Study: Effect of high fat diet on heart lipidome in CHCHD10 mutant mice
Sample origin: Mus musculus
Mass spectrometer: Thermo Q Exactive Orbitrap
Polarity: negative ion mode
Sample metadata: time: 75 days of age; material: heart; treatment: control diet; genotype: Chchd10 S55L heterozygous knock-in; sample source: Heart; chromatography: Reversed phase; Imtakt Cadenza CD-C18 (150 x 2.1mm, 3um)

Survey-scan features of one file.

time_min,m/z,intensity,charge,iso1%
19.21,1566.0830,1.5e5,-,-
19.22,1540.0714,3.4e5,1,98
19.22,712.5290,3.3e5,1,38
19.22,930.4752,1.6e5,-,-
19.22,961.4803,1.2e5,-,-
19.24,818.5336,5.5e5,1,65
19.24,878.5159,2.2e5,-,-
19.24,904.5027,2.0e5,-,-
19.24,754.5392,1.8e5,1,75
19.24,1466.9734,1.8e5,-,-
19.24,1516.0698,1.6e5,-,-
19.24,867.5937,1.5e5,-,-
19.24,961.6281,1.4e5,-,-
19.24,1492.0755,1.0e5,-,-
19.24,1572.0791,9.3e4,1,108
19.26,1237.8122,1.4e5,-,-
19.26,1306.0679,9.9e4,-,-
19.26,922.5807,8.1e4,-,-
19.26,650.9506,7.7e4,-,-
19.28,859.5214,2.8e5,-,-
19.28,1566.9666,1.2e5,-,-
19.28,1574.1417,1.1e5,1,89
19.28,1259.7528,9.3e4,-,-
19.28,932.6378,8.1e4,-,-
19.28,1133.7030,7.7e4,-,-
19.28,723.5141,7.5e4,-,-
19.30,915.6008,3.5e5,1,63
19.30,676.5130,2.6e5,-,-
19.30,782.5618,2.3e5,1,36
19.30,910.5209,1.9e5,-,-
19.30,1588.1635,1.6e5,-,-
19.30,834.5769,1.5e5,-,-
19.30,828.5234,1.5e5,-,-
19.30,867.6311,1.4e5,-,-
19.30,1567.0926,1.4e5,-,-
19.30,858.5249,1.2e5,-,-
19.30,852.5780,8.9e4,-,-
19.32,899.6168,3.4e5,1,48
19.32,872.5961,3.1e5,-,-
19.32,861.5975,1.7e5,1,57
19.32,1238.8200,1.0e5,-,-
19.32,886.5561,9.1e4,-,-
19.32,889.5810,7.3e4,-,-
19.32,647.5041,5.5e4,-,-
19.34,912.5943,2.8e5,1,56
19.34,848.5819,1.5e5,-,-
19.34,562.5198,1.3e5,1,51
19.34,630.5147,9.6e4,-,-
19.34,326.1874,8.9e4,-,-
19.34,297.2435,5.1e4,-,-
19.36,1209.7350,5.1e5,1,62
19.36,1592.1691,1.9e5,1,83
19.36,677.5169,1.1e5,-,-
19.36,841.6442,9.6e4,-,-
19.36,312.1721,8.6e4,-,-
19.36,632.8852,7.2e4,-,-
19.36,570.5113,7.2e4,-,-
19.36,235.9257,6.7e4,-,-
19.38,924.5960,5.3e5,1,64
19.38,873.5985,4.7e5,1,49
19.38,803.5777,1.8e5,-,-
19.38,822.6034,1.5e5,1,59
19.38,980.4925,1.4e5,-,-
19.38,1356.0816,1.4e5,1,88
19.38,1559.0869,1.3e5,-,-
19.38,940.4858,1.2e5,-,-
19.38,851.5180,1.1e5,-,-
19.38,892.4811,9.6e4,-,-
19.38,481.3323,7.5e4,-,-
19.40,876.5175,3.5e5,-,-
19.40,928.5328,3.1e5,1,54
19.40,979.6365,1.6e5,1,73
19.40,242.1760,7.0e4,-,-
19.40,453.2875,6.2e4,-,-
19.42,877.5314,4.2e5,1,47
19.42,1578.1503,3.3e5,1,105
19.42,846.5770,3.0e5,-,-
19.42,890.5334,1.8e5,1,52
19.42,937.4811,1.1e5,-,-
19.42,942.4849,9.3e4,-,-
19.42,701.5117,8.8e4,-,-
19.42,650.9501,8.3e4,-,-
19.44,762.5437,5.6e5,1,55
19.44,1570.1169,4.9e5,1,112
19.44,1547.1234,4.0e5,1,48
19.44,1560.0992,3.9e5,1,141
19.44,850.5116,2.3e5,-,-
19.44,979.4877,1.6e5,-,-
19.44,1512.1035,1.4e5,-,-
19.44,815.5613,8.4e4,-,-
19.44,906.5346,8.1e4,-,-
19.45,922.5146,2.6e5,1,60
19.45,1584.0971,2.2e5,1,113
19.45,885.5491,9.9e4,-,-
19.45,704.5240,9.5e4,1,61
19.45,747.5173,9.0e4,-,-
19.45,955.6385,8.0e4,-,-
19.45,265.1476,6.3e4,-,-
19.47,865.5804,5.2e5,1,77
19.47,1538.1077,4.0e5,1,86
